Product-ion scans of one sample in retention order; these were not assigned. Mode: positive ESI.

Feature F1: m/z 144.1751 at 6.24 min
```text
98.0005; 0.55
112.0269; 0.51
113.0273; 1.00
115.0155; 0.34
126.0357; 0.86
144.1758; 0.51
```

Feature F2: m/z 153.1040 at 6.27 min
```text
92.0449; 0.20
94.0529; 0.28
104.0450; 0.22
107.0605; 1.00
108.0652; 0.30
110.0826; 0.39
120.0681; 0.43
123.0897; 0.74
135.0885; 0.33
136.1044; 0.24
```

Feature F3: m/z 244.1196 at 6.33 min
```text
103.0521; 0.35
130.0637; 1.00
131.0664; 0.10
```

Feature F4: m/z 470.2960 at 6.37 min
```text
114.0803; 0.11
124.1105; 0.08
130.0645; 1.00
131.0670; 0.11
136.1125; 0.04
227.1412; 0.07
```

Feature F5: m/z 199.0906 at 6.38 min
```text
103.0484; 0.19
126.0459; 0.30
127.0523; 1.00
128.0510; 0.75
129.0457; 0.30
145.0657; 0.20
153.0572; 0.25
154.0657; 0.67
155.0617; 0.83
181.0783; 0.54
```

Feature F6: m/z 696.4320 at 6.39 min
```text
153.1385; 0.09
181.1360; 0.13
227.1471; 0.23
453.2717; 1.00
454.2742; 0.35
455.2751; 0.05
```

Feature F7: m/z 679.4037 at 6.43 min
```text
153.1368; 0.09
227.1451; 0.06
291.0497; 0.07
452.0349; 0.06
453.1499; 0.11
453.2687; 1.00
454.0930; 0.12
454.2766; 0.31
456.0607; 0.07
456.1729; 0.07
```

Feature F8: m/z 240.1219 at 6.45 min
```text
115.0501; 0.17
127.0522; 0.27
128.0475; 0.31
129.0574; 0.10
146.0611; 0.09
153.0562; 0.08
154.0647; 1.00
155.0610; 0.38
156.0663; 0.12
181.0771; 0.24
```

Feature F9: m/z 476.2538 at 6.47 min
```text
91.0500; 0.23
120.0765; 0.34
121.0731; 0.09
249.1257; 1.00
250.1348; 0.09
267.1356; 0.11
290.1450; 0.34
413.0848; 0.10
457.2000; 0.11
474.1284; 0.14
```

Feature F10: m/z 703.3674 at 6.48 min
```text
249.1219; 0.15
290.1490; 0.15
299.0685; 0.05
475.2506; 0.80
476.2546; 0.21
477.2278; 1.00
478.2333; 0.26
479.2293; 0.05
495.2434; 0.05
507.1974; 0.09
```

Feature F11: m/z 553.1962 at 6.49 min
```text
322.0793; 0.39
326.0815; 0.39
327.0619; 0.77
328.0973; 0.72
345.0703; 0.52
506.1854; 0.43
507.1903; 1.00
524.1869; 0.67
525.1958; 0.64
548.2128; 0.44
```

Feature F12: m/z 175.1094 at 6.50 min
```text
88.0246; 0.33
91.0553; 0.13
103.0538; 0.37
104.0430; 1.00
104.9470; 0.14
106.9515; 0.09
118.0712; 0.52
131.0647; 0.47
147.0990; 0.49
148.1165; 0.31
```

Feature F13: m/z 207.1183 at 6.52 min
```text
91.0533; 0.17
94.0402; 0.15
95.0515; 0.15
104.0470; 0.31
106.0721; 0.14
115.0497; 0.16
117.0522; 0.14
121.0716; 1.00
122.0712; 0.17
124.1049; 0.14
```

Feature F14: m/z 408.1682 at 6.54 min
```text
107.0451; 0.11
111.0783; 0.39
112.0790; 0.08
246.1226; 0.10
253.1205; 0.08
307.1107; 0.09
345.0741; 0.23
368.0904; 0.14
406.1595; 0.18
408.1666; 1.00
```

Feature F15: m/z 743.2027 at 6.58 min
```text
452.0395; 0.21
460.0373; 0.20
500.1132; 0.20
516.0923; 0.24
517.0788; 1.00
518.0682; 0.63
519.0885; 0.26
535.0876; 0.30
543.0726; 0.23
558.0966; 0.71
```

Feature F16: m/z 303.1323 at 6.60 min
```text
106.0618; 0.12
107.0497; 0.10
134.0594; 0.54
135.0608; 0.06
152.0742; 0.16
283.1070; 1.00
284.1112; 0.43
285.1193; 0.22
301.1238; 0.11
303.1344; 0.32
```

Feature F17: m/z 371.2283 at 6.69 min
```text
96.0421; 0.32
101.0610; 0.40
121.0346; 0.24
257.1039; 0.31
263.0899; 0.24
270.0888; 0.34
352.0934; 0.32
355.1508; 0.24
356.1041; 1.00
369.1627; 0.47
```

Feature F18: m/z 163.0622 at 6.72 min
```text
105.0356; 0.09
106.0673; 0.58
119.1274; 0.16
120.0403; 1.00
122.0591; 0.42
127.0381; 0.27
146.0650; 0.45
```

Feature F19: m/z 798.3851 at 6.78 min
```text
120.0785; 0.14
261.1247; 1.00
262.1270; 0.37
263.1289; 0.04
521.2401; 0.39
522.2427; 0.27
523.2427; 0.04
```

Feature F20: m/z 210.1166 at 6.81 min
```text
91.0494; 1.00
92.0536; 0.17
95.0462; 0.22
107.0490; 0.24
108.0531; 0.19
115.0520; 0.11
119.0478; 0.88
136.0538; 0.13
151.0758; 0.97
152.0783; 0.11
```

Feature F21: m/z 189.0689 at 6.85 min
```text
68.9960; 0.08
89.0362; 0.59
103.0584; 0.07
116.0482; 1.00
117.0544; 0.12
120.0398; 0.16
128.0579; 0.15
134.0588; 0.08
144.0427; 0.15
172.0481; 0.07
```

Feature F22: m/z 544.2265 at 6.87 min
```text
261.1236; 0.06
282.0766; 0.12
283.1061; 1.00
284.1057; 0.18
285.1044; 0.05
288.1300; 0.09
324.1310; 0.06
```

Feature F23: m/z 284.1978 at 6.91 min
```text
113.0974; 0.14
116.0563; 0.07
126.0912; 0.10
135.0589; 0.09
151.0842; 0.06
181.0788; 0.09
195.0895; 0.09
265.0996; 0.14
267.1130; 1.00
268.1105; 0.29
```

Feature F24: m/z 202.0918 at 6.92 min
```text
104.0580; 0.27
115.0596; 1.00
116.0528; 0.29
117.0582; 0.26
129.0591; 0.21
130.0612; 0.82
131.0655; 0.24
132.0728; 0.24
142.0593; 0.25
143.0738; 0.50
```

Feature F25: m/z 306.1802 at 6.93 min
```text
105.0742; 0.43
107.0551; 0.35
120.0581; 0.62
123.0787; 1.00
130.0554; 0.42
144.0464; 0.48
259.1433; 0.61
278.1156; 0.44
288.1338; 0.74
291.1204; 0.52
```

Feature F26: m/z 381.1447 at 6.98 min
```text
130.0602; 0.04
143.0718; 0.03
146.0823; 0.03
305.0780; 0.06
336.1519; 0.03
363.1279; 0.21
364.1553; 0.08
365.1521; 0.05
379.1325; 0.12
381.1468; 1.00
```

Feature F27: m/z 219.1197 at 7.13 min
```text
91.0496; 0.11
103.0522; 0.57
104.0556; 0.06
113.0349; 0.08
120.0790; 1.00
121.0843; 0.07
146.0948; 0.04
```

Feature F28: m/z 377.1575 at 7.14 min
```text
216.0923; 0.05
345.1306; 0.59
346.1327; 0.10
377.1567; 1.00
```

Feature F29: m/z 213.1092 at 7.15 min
```text
115.0535; 1.00
116.0568; 0.12
140.0500; 0.16
141.0573; 0.04
195.0930; 0.06
```

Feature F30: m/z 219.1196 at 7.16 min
```text
91.0517; 0.10
103.0524; 0.72
104.0543; 0.08
105.0664; 0.05
113.0341; 0.14
120.0791; 1.00
121.0811; 0.09
128.0574; 0.05
146.0968; 0.05
```

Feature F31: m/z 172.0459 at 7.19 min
```text
95.0336; 0.08
97.9911; 0.08
99.0218; 0.18
112.0226; 0.43
113.0263; 0.73
114.0253; 0.08
115.0505; 0.13
126.0356; 1.00
127.0353; 0.25
128.0471; 0.11
```

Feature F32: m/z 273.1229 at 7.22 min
```text
91.0489; 1.00
107.0463; 0.64
108.0497; 0.44
121.0641; 0.19
122.0607; 0.16
126.0340; 0.35
127.0358; 0.15
136.0720; 0.25
139.0854; 0.28
271.1546; 0.15
```

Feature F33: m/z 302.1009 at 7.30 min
```text
103.0515; 0.15
114.0540; 0.11
120.0816; 0.30
125.0674; 0.06
130.0663; 0.05
261.1238; 0.32
262.1254; 0.08
283.1077; 1.00
284.1110; 0.25
285.1119; 0.05
```

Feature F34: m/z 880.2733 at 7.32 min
```text
283.1611; 0.35
333.0431; 0.60
356.0662; 0.61
358.0669; 0.41
361.0460; 1.00
402.0719; 0.87
575.1653; 0.81
576.1574; 0.54
623.1050; 0.63
639.1530; 0.37
```

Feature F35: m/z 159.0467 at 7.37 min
```text
91.9600; 0.08
102.0431; 0.28
103.0509; 1.00
114.9619; 0.06
129.0561; 0.33
131.0483; 0.43
134.0964; 0.31
```

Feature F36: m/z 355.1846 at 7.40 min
```text
130.0636; 0.13
294.0842; 0.09
302.1046; 0.10
307.1605; 0.08
309.1824; 0.88
310.1779; 0.22
319.1595; 1.00
320.1687; 0.09
337.1616; 0.27
353.1325; 0.15
```

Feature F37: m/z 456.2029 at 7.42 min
```text
97.0232; 0.06
105.0352; 0.07
130.0620; 0.17
143.0705; 0.08
281.1160; 0.08
282.1156; 0.07
286.0886; 0.08
288.1125; 1.00
289.1219; 0.13
437.1411; 0.07
```

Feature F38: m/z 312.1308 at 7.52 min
```text
119.0383; 0.28
125.0649; 0.22
128.0421; 0.34
130.0533; 0.29
159.0814; 0.19
267.0784; 0.28
283.0989; 0.28
295.1116; 0.50
296.1258; 0.23
310.1346; 1.00
```

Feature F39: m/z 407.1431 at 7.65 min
```text
275.1027; 1.00
276.1086; 0.26
343.1722; 0.04
390.1754; 0.04
407.1480; 0.28
```

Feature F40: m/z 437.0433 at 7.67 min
```text
119.0465; 0.51
130.0622; 0.36
283.1141; 0.37
292.2051; 0.31
294.1040; 0.29
301.0992; 0.33
391.1943; 0.38
419.1466; 0.35
421.1348; 0.38
435.1303; 1.00
```

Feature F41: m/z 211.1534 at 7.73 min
```text
98.0556; 1.00
114.0900; 0.32
125.0684; 0.06
127.0862; 0.06
137.0714; 0.06
138.1272; 0.35
153.0671; 0.07
154.0747; 0.20
155.1551; 0.13
183.1510; 0.12
```

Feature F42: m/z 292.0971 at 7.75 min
```text
115.0571; 0.01
121.0284; 0.04
130.0638; 0.03
144.0825; 0.01
154.0660; 0.02
217.0908; 0.01
246.0932; 0.01
274.0872; 0.12
275.0904; 0.03
292.0974; 1.00
```

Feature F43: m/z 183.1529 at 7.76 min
```text
107.0558; 0.60
107.9955; 0.96
109.0063; 1.00
109.1008; 0.35
115.0517; 0.99
116.0426; 0.49
136.0128; 0.63
138.1214; 0.44
140.0560; 0.56
164.0190; 0.54
```

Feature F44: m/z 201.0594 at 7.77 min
```text
91.0490; 0.24
95.0075; 0.29
102.0455; 0.09
103.0556; 0.09
105.0387; 0.09
105.0771; 0.08
115.0536; 1.00
117.0659; 0.31
128.0615; 0.09
130.0583; 0.14
```

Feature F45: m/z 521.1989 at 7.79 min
```text
267.0813; 0.14
274.0919; 0.22
292.0964; 1.00
311.0692; 0.41
329.0767; 0.89
330.0762; 0.16
352.0934; 0.31
493.2158; 0.74
494.2175; 0.26
516.2175; 0.26
```

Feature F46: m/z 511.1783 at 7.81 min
```text
111.0587; 0.30
277.1488; 0.32
292.0987; 0.55
299.1227; 0.52
300.1290; 1.00
302.1153; 0.54
303.1085; 0.51
319.0612; 0.36
509.2261; 0.61
511.1830; 0.46
```

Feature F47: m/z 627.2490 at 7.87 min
```text
283.0730; 0.33
301.0817; 0.18
324.1023; 0.23
372.1127; 0.56
373.1125; 0.25
417.1059; 1.00
418.1094; 0.21
458.1313; 0.39
492.2037; 0.23
493.1992; 0.32
```

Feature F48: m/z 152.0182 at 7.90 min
```text
90.0296; 0.36
95.0581; 0.76
97.0046; 1.00
107.0448; 0.82
111.0944; 0.31
124.0202; 0.30
124.0984; 0.28
125.0025; 0.51
134.0018; 0.63
152.0219; 0.59
```

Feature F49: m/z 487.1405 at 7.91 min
```text
97.0251; 0.21
107.0521; 0.09
130.0608; 0.07
136.0634; 0.34
277.1443; 0.30
296.0820; 0.22
300.1295; 0.36
309.1099; 0.20
314.0915; 1.00
315.0934; 0.14
```

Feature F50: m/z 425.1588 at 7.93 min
```text
98.0560; 0.05
114.0915; 0.14
130.0635; 0.54
143.0722; 0.07
288.1130; 1.00
289.1114; 0.13
296.1022; 0.13
297.1092; 0.05
408.1896; 0.13
423.1535; 0.05
```

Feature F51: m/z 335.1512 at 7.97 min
```text
122.0712; 0.05
123.0742; 0.04
130.0610; 0.05
181.0784; 0.05
271.1124; 0.05
279.0939; 0.04
315.1317; 0.05
318.1252; 0.07
333.1213; 0.08
335.1489; 1.00
```

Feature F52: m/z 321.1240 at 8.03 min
```text
118.0606; 0.05
120.0434; 0.14
130.0633; 1.00
131.0681; 0.09
148.0393; 0.07
158.0643; 0.10
275.1141; 0.14
303.1104; 0.14
319.1683; 0.05
321.1248; 0.96
```

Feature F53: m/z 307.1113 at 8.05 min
```text
106.0622; 0.05
108.0748; 0.07
116.0479; 0.06
117.0310; 0.12
130.0604; 0.05
261.1012; 0.11
271.0821; 0.12
274.0677; 0.07
289.0992; 1.00
290.1018; 0.25
```

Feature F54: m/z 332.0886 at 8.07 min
```text
130.0613; 1.00
131.0661; 0.28
269.0780; 0.37
286.0847; 0.88
287.0929; 0.26
302.0853; 0.36
303.0810; 0.21
314.0836; 0.34
330.0734; 0.59
330.1778; 0.45
```

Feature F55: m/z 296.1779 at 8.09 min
```text
109.0774; 0.28
115.0527; 0.26
121.0763; 0.18
122.0602; 0.71
123.0635; 0.22
260.1620; 0.21
277.0986; 0.18
278.1742; 1.00
279.1707; 0.36
280.1888; 0.76
```

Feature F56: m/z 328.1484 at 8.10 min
```text
100.0188; 0.16
103.0522; 0.09
114.0367; 0.10
130.0648; 0.48
142.0369; 0.08
282.1159; 0.10
283.1068; 0.12
302.0810; 1.00
326.1429; 0.08
328.1477; 0.21
```

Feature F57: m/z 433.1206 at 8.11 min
```text
283.0725; 0.46
284.0645; 0.61
295.0663; 0.26
313.0715; 1.00
337.0700; 0.42
396.0590; 0.27
397.0856; 0.40
414.1085; 0.32
415.1200; 0.83
431.1450; 0.45
```

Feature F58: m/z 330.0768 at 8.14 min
```text
100.0217; 0.02
103.0517; 0.03
113.0260; 0.04
130.0661; 0.37
131.0720; 0.02
286.0866; 0.02
302.0827; 0.33
303.0835; 0.06
328.1557; 0.03
330.0764; 1.00
```

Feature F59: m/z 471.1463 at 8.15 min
```text
97.0265; 0.85
136.0609; 0.38
272.0963; 0.66
278.0653; 0.19
288.1173; 0.22
310.1232; 0.18
337.0956; 0.21
453.1445; 0.49
469.1945; 0.37
471.1439; 1.00
```

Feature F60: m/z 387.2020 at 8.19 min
```text
122.0654; 0.15
123.0757; 0.21
130.0683; 0.05
316.2083; 0.04
368.1507; 0.05
369.1908; 1.00
370.1959; 0.24
371.1928; 0.07
385.1880; 0.07
387.2000; 0.60
```

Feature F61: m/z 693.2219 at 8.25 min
```text
272.9558; 0.09
324.1050; 0.13
331.9805; 0.10
409.0162; 0.08
483.0833; 0.79
484.0826; 0.26
501.0939; 1.00
502.0945; 0.33
524.1109; 0.49
525.1046; 0.14
```

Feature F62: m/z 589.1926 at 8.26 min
```text
301.0821; 0.34
303.0802; 0.33
326.0887; 0.53
359.1402; 0.33
360.1306; 0.54
379.1403; 0.62
381.1924; 0.34
493.1990; 1.00
516.2256; 0.42
587.2368; 0.32
```

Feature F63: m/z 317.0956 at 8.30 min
```text
107.0497; 0.04
112.0220; 0.15
113.0165; 0.06
130.0612; 0.08
271.0885; 1.00
272.0924; 0.28
273.0963; 0.09
301.1012; 0.04
315.1246; 0.05
```

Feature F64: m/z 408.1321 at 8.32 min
```text
105.0388; 0.73
110.1010; 0.77
114.0837; 0.50
121.0564; 0.54
281.0821; 0.51
284.0731; 0.64
389.1665; 0.67
391.1575; 0.53
392.1123; 0.67
406.1739; 1.00
```

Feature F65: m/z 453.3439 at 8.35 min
```text
98.0567; 0.08
100.1087; 0.12
103.0525; 0.06
114.0905; 0.06
120.0792; 0.59
154.0743; 0.26
245.1309; 0.07
435.3311; 0.24
436.3332; 0.05
453.3431; 1.00
```

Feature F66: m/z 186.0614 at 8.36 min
```text
91.0696; 0.04
98.0089; 0.04
99.0233; 0.10
112.0209; 0.96
113.0271; 1.00
114.0283; 0.10
115.0364; 0.07
126.0343; 0.11
144.0482; 0.23
```

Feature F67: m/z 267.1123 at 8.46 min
```text
94.9982; 0.09
106.0620; 0.17
107.0462; 0.24
115.0697; 0.10
120.0508; 0.09
136.0917; 0.08
140.0485; 0.11
154.0640; 0.08
251.1154; 0.12
265.1002; 1.00
```

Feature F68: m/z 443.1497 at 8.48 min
```text
97.0241; 0.24
130.0654; 0.17
136.0631; 0.44
265.1189; 0.07
296.0811; 0.38
314.0920; 1.00
315.0918; 0.10
316.0876; 0.08
326.0980; 0.04
443.1493; 0.31
```

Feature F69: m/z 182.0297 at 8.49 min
```text
91.0515; 0.19
94.9967; 0.19
99.0142; 0.17
109.0134; 0.17
120.0439; 0.30
123.0105; 0.28
124.0207; 0.58
129.9963; 0.30
136.0190; 0.63
164.0162; 1.00
```

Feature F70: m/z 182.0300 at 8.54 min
```text
98.0061; 0.14
111.9846; 0.32
122.0047; 0.15
123.0102; 0.43
124.0229; 0.63
125.0294; 0.14
136.0202; 0.84
164.0175; 1.00
165.0171; 0.15
182.0260; 0.15
```

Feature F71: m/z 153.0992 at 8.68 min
```text
91.0496; 0.13
94.0609; 0.09
95.0563; 1.00
96.0583; 0.13
97.0403; 0.15
98.0409; 0.09
105.0452; 0.09
106.0646; 0.38
123.0554; 0.19
124.0602; 0.26
```

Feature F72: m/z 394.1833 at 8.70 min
```text
111.0562; 0.19
130.0636; 0.32
262.1243; 0.29
266.1352; 0.07
284.1375; 1.00
285.1410; 0.13
296.1428; 0.05
360.1103; 0.06
375.2007; 0.13
392.1804; 0.09
```

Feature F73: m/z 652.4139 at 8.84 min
```text
350.1463; 0.21
434.1638; 0.10
435.1559; 0.11
437.1615; 0.39
438.1403; 0.12
591.3712; 0.10
635.3855; 1.00
636.3940; 0.43
644.8724; 0.15
652.4084; 0.87
```

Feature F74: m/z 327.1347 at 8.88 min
```text
115.0572; 0.14
130.0650; 1.00
145.0838; 0.11
258.0777; 0.65
294.1018; 0.12
308.1296; 0.17
310.1599; 0.55
311.1345; 0.16
325.1486; 0.21
327.1327; 0.40
```

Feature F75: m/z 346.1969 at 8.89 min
```text
103.0554; 0.25
110.0944; 0.20
111.0982; 0.19
130.0642; 1.00
143.0679; 0.25
303.1177; 0.18
317.0692; 0.41
330.1490; 0.30
344.1047; 0.23
344.1946; 0.41
```

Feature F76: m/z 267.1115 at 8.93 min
```text
102.0425; 0.04
103.0563; 0.05
107.0590; 0.04
115.0588; 0.08
117.0770; 0.04
129.0573; 0.06
130.0650; 0.12
141.0576; 0.05
152.0584; 0.05
265.1020; 1.00
```

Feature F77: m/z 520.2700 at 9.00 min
```text
120.0766; 0.05
267.1171; 0.07
273.1069; 0.05
277.1074; 0.05
278.1129; 0.08
348.1619; 0.15
349.1660; 0.05
460.2108; 0.06
518.1774; 0.05
520.2681; 1.00
```

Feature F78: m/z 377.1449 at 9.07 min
```text
257.1067; 0.57
258.0992; 0.16
282.0854; 0.29
300.0970; 0.26
317.1078; 0.19
360.1236; 0.92
361.1261; 0.34
362.1304; 0.08
375.1593; 0.26
377.1483; 1.00
```

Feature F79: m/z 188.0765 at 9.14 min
```text
91.0479; 0.38
95.0109; 0.25
98.0081; 0.16
103.0647; 0.18
106.0763; 0.22
115.0551; 1.00
118.0570; 0.28
128.0472; 0.31
131.0606; 0.15
148.0791; 0.17
```

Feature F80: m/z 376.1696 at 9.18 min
```text
107.0557; 0.04
109.0733; 0.03
123.0895; 0.03
130.0691; 0.02
137.0742; 0.09
270.1198; 0.03
348.1700; 0.04
360.1199; 0.10
374.1569; 0.03
376.1667; 1.00
```

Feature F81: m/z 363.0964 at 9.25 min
```text
123.0726; 0.46
130.0682; 0.49
274.0887; 0.91
275.0847; 0.55
287.0678; 0.45
317.1274; 0.84
318.0840; 0.77
345.1037; 0.50
346.0689; 0.56
361.1465; 1.00
```

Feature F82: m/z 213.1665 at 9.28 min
```text
94.0617; 0.17
98.0571; 0.27
100.0727; 0.40
108.0668; 0.13
112.0729; 0.14
113.0353; 0.23
114.0920; 0.31
115.0514; 0.24
140.1429; 1.00
141.1476; 0.13
```

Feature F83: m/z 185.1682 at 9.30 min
```text
96.0388; 0.22
100.0375; 0.21
111.0346; 0.21
113.0611; 0.20
115.0540; 1.00
116.0468; 0.24
118.0441; 0.17
126.0371; 0.17
127.0381; 0.19
140.1372; 0.17
```

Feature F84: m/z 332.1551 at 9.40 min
```text
130.0638; 0.05
269.1399; 0.05
270.1048; 0.04
284.0826; 0.05
286.1412; 0.05
301.0981; 1.00
302.1092; 0.06
313.1441; 0.04
314.1353; 0.08
330.1010; 0.04
```

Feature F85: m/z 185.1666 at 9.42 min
```text
97.0059; 0.42
102.0386; 0.38
103.0432; 0.46
111.0687; 0.26
114.0149; 0.33
115.0513; 1.00
124.0319; 0.26
130.0677; 0.34
140.1517; 0.26
158.0881; 0.36
```

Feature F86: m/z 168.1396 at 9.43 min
```text
91.0587; 0.08
94.0571; 0.08
96.0722; 0.20
97.0738; 1.00
104.0621; 0.66
108.0789; 0.22
112.0767; 0.45
148.1294; 0.06
166.0754; 0.41
```

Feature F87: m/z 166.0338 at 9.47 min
```text
95.0561; 0.54
97.0089; 0.70
97.0732; 0.40
105.0663; 0.26
125.0050; 0.56
125.0700; 1.00
126.0032; 0.19
132.0286; 0.11
150.0939; 0.12
166.0325; 0.15
```

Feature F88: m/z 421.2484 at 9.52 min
```text
263.1173; 0.05
277.1289; 0.03
283.1067; 0.07
305.1618; 0.06
317.1565; 0.04
319.1806; 0.19
320.1865; 0.02
375.2348; 0.03
403.2315; 0.06
421.2464; 1.00
```

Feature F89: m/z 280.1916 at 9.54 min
```text
94.0619; 0.08
122.0588; 0.24
123.0652; 0.09
135.0723; 0.02
136.0769; 0.08
137.0815; 0.02
262.1813; 0.26
263.1833; 0.05
264.1960; 0.01
280.1916; 1.00
```

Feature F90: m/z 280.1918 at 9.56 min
```text
94.0617; 0.18
122.0589; 0.47
123.0663; 0.16
135.0674; 0.03
136.0759; 0.20
137.0816; 0.04
148.0770; 0.03
262.1810; 0.27
263.1845; 0.05
280.1922; 1.00
```

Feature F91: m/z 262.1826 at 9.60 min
```text
92.0384; 0.23
106.0615; 0.26
107.0646; 0.86
115.0556; 0.40
119.0466; 0.33
120.0785; 1.00
121.0810; 0.27
130.0647; 0.52
135.0878; 0.22
159.0875; 0.22
```

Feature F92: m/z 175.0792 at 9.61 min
```text
91.0506; 1.00
103.0525; 0.32
104.0518; 0.64
105.0630; 0.22
107.0674; 0.23
114.0419; 0.26
117.0698; 0.25
119.0830; 0.36
121.0332; 0.37
147.0799; 0.25
```

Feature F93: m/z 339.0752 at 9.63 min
```text
129.0346; 0.04
131.0592; 0.05
137.0473; 0.06
295.0833; 0.05
307.0208; 0.04
321.0613; 1.00
322.0699; 0.17
323.0728; 0.10
337.1438; 0.12
```

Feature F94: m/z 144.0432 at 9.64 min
```text
92.0537; 0.49
92.1236; 0.12
112.0354; 0.76
113.0278; 1.00
115.0451; 0.77
```

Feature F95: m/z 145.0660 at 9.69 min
```text
91.0505; 0.18
99.0129; 0.18
112.0217; 0.61
113.0290; 1.00
118.0134; 0.08
```

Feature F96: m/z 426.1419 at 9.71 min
```text
130.0661; 1.00
131.0679; 0.18
137.0484; 0.54
283.0724; 0.06
349.1190; 0.06
351.0662; 0.06
409.1977; 0.08
410.1394; 0.08
410.2180; 0.08
424.1811; 0.19
```

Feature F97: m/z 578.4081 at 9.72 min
```text
98.0941; 0.03
293.0898; 0.02
576.3864; 0.38
578.4058; 1.00
```

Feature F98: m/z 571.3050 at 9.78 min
```text
130.0645; 0.69
131.0681; 0.08
286.1552; 1.00
287.1571; 0.18
```

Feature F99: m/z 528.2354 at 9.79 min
```text
130.0647; 1.00
131.0673; 0.12
172.0885; 0.10
243.0886; 0.11
286.1554; 0.74
287.1593; 0.13
```

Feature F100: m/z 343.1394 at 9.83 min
```text
121.0269; 0.16
149.0300; 0.09
257.0882; 0.16
269.0785; 0.13
281.1003; 1.00
282.1025; 0.15
285.0992; 0.14
286.0879; 0.54
314.0829; 0.79
343.1379; 0.23
```

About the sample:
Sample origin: Bacteria (unidentified marine isolate)
Mass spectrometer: micrOTOF-Q II
Preparation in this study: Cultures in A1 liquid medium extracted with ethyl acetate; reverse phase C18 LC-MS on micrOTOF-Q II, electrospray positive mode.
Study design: Marine bacteria isolates were grown in A1 liquid medium and extracted with ethyl acetate for molecular networking. Isolates are annotated with insecticidal and cytotoxic activity and origin.
Method: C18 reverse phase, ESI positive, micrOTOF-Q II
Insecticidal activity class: C
Medium: A1 liquid medium
Material: bacterial culture extract
Extract: ethyl acetate
Setting: cnidarian-associated
Dataset: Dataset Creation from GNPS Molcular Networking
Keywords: Marine, Bacteria
